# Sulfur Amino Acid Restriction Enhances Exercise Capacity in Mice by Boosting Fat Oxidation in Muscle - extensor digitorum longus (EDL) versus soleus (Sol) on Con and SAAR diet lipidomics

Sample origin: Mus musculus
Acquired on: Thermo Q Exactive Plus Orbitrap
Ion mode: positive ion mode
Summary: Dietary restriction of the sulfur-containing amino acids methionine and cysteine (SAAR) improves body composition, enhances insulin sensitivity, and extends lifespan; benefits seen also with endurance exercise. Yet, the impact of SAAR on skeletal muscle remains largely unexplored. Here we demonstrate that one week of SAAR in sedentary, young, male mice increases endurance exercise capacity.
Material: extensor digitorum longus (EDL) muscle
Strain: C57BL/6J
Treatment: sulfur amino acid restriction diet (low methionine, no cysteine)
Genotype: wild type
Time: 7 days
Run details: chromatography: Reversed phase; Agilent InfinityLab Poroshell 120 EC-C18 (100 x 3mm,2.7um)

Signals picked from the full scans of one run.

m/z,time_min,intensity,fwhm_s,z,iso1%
726.485,12.72,2.7e5,8,-,-
756.543,12.75,2.0e6,14,1,14
671.607,12.75,5.9e5,13,1,48
798.542,12.75,3.2e5,10,1,56
854.554,12.75,2.9e5,26,-,-
742.537,12.77,1.2e6,19,1,43
374.304,12.77,7.4e5,10,1,22
850.534,12.79,7.5e5,18,1,65
760.489,12.79,5.6e5,17,1,58
802.732,12.79,3.8e5,8,-,-
413.361,12.79,3.7e5,14,-,-
823.559,12.79,3.1e5,15,1,53
852.553,12.82,1.6e6,14,1,50
742.480,12.82,3.8e5,13,1,42
776.520,12.84,1.1e6,32,1,47
831.560,12.84,5.4e5,14,-,-
445.403,12.86,6.6e5,79,-,-
385.345,12.89,5.9e5,25,1,26
725.555,12.91,1.5e6,19,1,38
649.401,12.91,8.0e5,10,1,40
696.474,12.93,1.5e6,11,1,40
816.551,12.93,1.1e6,14,1,51
366.372,12.93,7.6e5,14,1,31
679.448,12.93,7.1e5,10,1,52
794.546,12.93,7.0e5,11,1,46
768.531,12.93,6.3e5,18,1,47
355.320,12.93,4.4e5,12,-,-
666.427,12.93,3.1e5,11,1,30
858.524,12.96,5.4e5,25,1,78
418.330,12.96,5.2e5,10,1,32
517.388,12.96,3.4e5,8,1,29
369.335,12.98,9.1e5,11,1,23
409.403,12.98,6.0e5,39,1,35
489.393,12.98,4.3e5,17,1,38
493.388,12.98,3.0e5,8,-,-
788.543,12.98,3.0e5,24,-,-
429.372,13.00,1.9e6,14,1,30
407.351,13.00,4.0e5,11,-,-
676.302,13.00,3.6e5,11,1,51
792.573,13.00,3.5e5,17,-,-
808.564,13.02,8.4e5,15,-,-
842.507,13.02,4.9e5,19,-,-
862.606,13.05,3.6e5,15,1,53
837.572,13.07,6.1e5,12,1,38
812.541,13.07,4.3e5,24,1,49
644.466,13.07,4.0e5,21,1,48
610.576,13.07,2.9e5,15,-,-
783.562,13.09,1.3e6,12,-,-
810.504,13.09,8.9e5,15,1,63
752.760,13.09,7.7e5,11,1,51
738.744,13.09,7.5e5,11,1,66
764.759,13.09,7.0e5,11,1,48
805.282,13.09,4.6e5,14,1,54
647.642,13.09,3.9e5,8,1,39
613.271,13.12,1.4e6,11,1,25
688.490,13.12,4.3e5,17,1,41
851.589,13.12,3.5e5,15,1,54
834.562,13.14,3.6e5,14,1,57
381.170,13.14,2.9e5,11,-,-
524.539,13.16,2.9e5,15,1,43
426.429,13.16,2.9e5,19,-,-
730.681,13.19,1.6e6,11,1,51
786.745,13.19,9.5e5,10,1,56
447.346,13.19,8.0e5,21,1,31
638.607,13.19,5.4e5,14,1,60
850.557,13.19,5.2e5,15,1,57
867.584,13.21,1.3e6,14,1,48
802.739,13.21,9.1e5,11,1,63
743.676,13.21,8.8e5,11,1,65
411.382,13.21,4.5e5,12,1,43
384.325,13.21,4.4e5,11,1,38
839.562,13.21,4.0e5,11,-,-
723.579,13.23,6.0e5,10,1,42
814.534,13.23,6.0e5,15,1,57
383.351,13.23,3.7e5,10,-,-
784.487,13.26,5.9e5,14,-,-
766.535,13.26,5.8e5,14,1,43
841.561,13.26,4.9e5,8,1,80
553.389,13.26,4.4e5,10,1,34
951.684,13.26,3.5e5,8,1,69
630.511,13.26,2.8e5,11,-,-
309.159,13.26,2.7e5,8,-,-
251.081,13.28,3.9e5,11,-,-
679.448,13.32,1.1e6,11,1,55
785.490,13.32,2.9e5,15,-,-
705.590,13.35,2.3e6,19,-,-
714.506,13.35,1.2e6,18,1,46
381.335,13.35,3.2e5,10,-,-
868.525,13.35,2.9e5,15,1,56
876.549,13.35,2.7e5,15,1,46
738.505,13.37,1.4e6,21,1,51
706.592,13.42,1.0e6,12,-,-
829.802,13.42,3.5e5,14,1,55
491.409,13.44,9.0e5,11,1,37
519.513,13.44,6.0e5,12,1,33
664.490,13.44,2.8e5,15,1,61
608.597,13.46,7.8e5,12,1,32
731.918,13.46,6.1e5,12,1,48
770.509,13.46,5.6e5,14,1,47
416.388,13.46,4.4e5,10,-,-
524.373,13.46,4.3e5,11,1,46
489.441,13.46,4.2e5,8,1,32
423.419,13.46,3.1e5,19,1,32
743.541,13.46,2.7e5,15,2,98
538.555,13.49,2.5e6,10,1,31
647.421,13.49,1.7e6,10,1,47
521.528,13.49,1.5e6,10,1,41
733.181,13.49,6.8e5,8,1,47
445.367,13.49,6.0e5,22,1,28
790.556,13.49,5.2e5,19,1,64
849.668,13.49,4.8e5,14,1,42
591.570,13.49,3.3e5,12,-,-
368.351,13.49,2.7e5,8,-,-
812.520,13.51,2.0e6,14,-,-
649.401,13.51,3.5e5,10,1,51
781.052,13.51,3.2e5,8,-,-
810.501,13.53,5.3e5,12,1,50
750.504,13.56,6.2e5,15,1,50
740.521,13.58,1.6e6,15,-,-
813.523,13.58,1.0e6,14,-,-
822.599,13.58,6.7e5,14,1,61
864.621,13.58,2.9e5,17,-,-
632.275,13.60,1.2e6,10,1,43
818.056,13.60,3.7e5,10,-,-
647.502,13.60,3.0e5,14,-,-
845.528,13.60,2.9e5,12,-,-
856.584,13.62,1.5e6,18,1,55
691.509,13.62,3.1e5,17,-,-
649.303,13.62,2.8e5,11,-,-
806.307,13.62,2.7e5,7,-,-
807.310,13.65,1.2e6,19,-,-
690.505,13.67,6.9e5,15,1,33
690.541,13.67,5.8e5,17,1,39
844.525,13.67,4.5e5,21,-,-
817.556,13.69,5.5e5,19,-,-
694.458,13.69,3.9e5,10,1,51
807.297,13.72,2.4e6,15,1,49
893.672,13.72,3.5e5,17,-,-
875.685,13.72,3.2e5,18,-,-
760.238,13.72,3.1e5,14,-,-
794.061,13.72,3.1e5,19,-,-
804.378,13.72,3.1e5,14,-,-
814.571,13.72,3.0e5,19,-,-
764.556,13.72,2.8e5,17,-,-
805.836,13.74,2.1e6,21,1,59
776.523,13.74,4.7e5,17,-,-
806.300,13.74,2.9e5,11,-,-
923.684,13.76,9.8e5,15,1,52
786.579,13.76,7.0e5,18,-,-
759.240,13.76,6.0e5,21,1,46
879.658,13.76,4.7e5,19,1,69
805.848,13.79,1.2e6,15,-,-
808.308,13.79,9.0e5,21,-,-
811.579,13.79,6.2e5,15,-,-
757.910,13.79,3.8e5,12,-,-
806.316,13.79,2.8e5,11,-,-
830.555,13.81,5.4e5,10,-,-
759.230,13.81,5.1e5,25,-,-
899.682,13.81,3.1e5,15,-,-
777.524,13.81,2.9e5,19,-,-
781.867,13.83,5.8e5,15,1,47
757.899,13.83,5.7e5,24,1,51
965.910,13.83,3.0e5,18,-,-
783.265,13.88,5.9e5,22,1,49
963.904,13.90,1.2e6,21,1,62
369.351,13.92,1.0e6,12,-,-
792.553,13.95,1.4e6,7,1,55
836.596,13.95,7.0e5,10,-,-
809.313,13.95,5.7e5,15,-,-
384.325,13.95,3.2e5,14,-,-
854.566,13.97,1.2e6,10,1,50
744.552,13.97,4.7e5,11,1,45
383.330,13.97,3.5e5,8,-,-
786.503,13.99,1.8e6,15,1,55
814.536,13.99,1.4e6,14,1,51
807.854,13.99,6.9e5,12,1,63
716.557,13.99,5.9e5,18,1,60
718.574,13.99,5.8e5,17,1,40
445.367,13.99,4.2e5,10,1,16
925.700,13.99,3.8e5,10,1,51
666.639,13.99,3.8e5,11,-,-
370.354,13.99,3.7e5,8,-,-
693.686,13.99,3.4e5,15,1,52
624.480,13.99,3.3e5,8,1,43
769.555,13.99,3.1e5,10,-,-
763.852,13.99,3.1e5,11,-,-
447.346,13.99,3.0e5,14,-,-
437.434,13.99,2.9e5,21,-,-
623.502,14.02,1.4e6,14,1,42
809.324,14.02,5.6e5,11,1,47
383.351,14.02,3.4e5,6,-,-
694.459,14.04,8.6e5,11,1,43
512.430,14.04,7.7e5,11,1,30
810.317,14.04,3.1e5,11,-,-
667.642,14.04,2.7e5,11,-,-
882.599,14.06,1.2e6,14,1,62
881.637,14.06,7.6e5,12,1,51
623.470,14.06,2.9e5,7,-,-
713.655,14.09,1.8e6,11,1,49
677.432,14.09,7.9e5,10,1,34
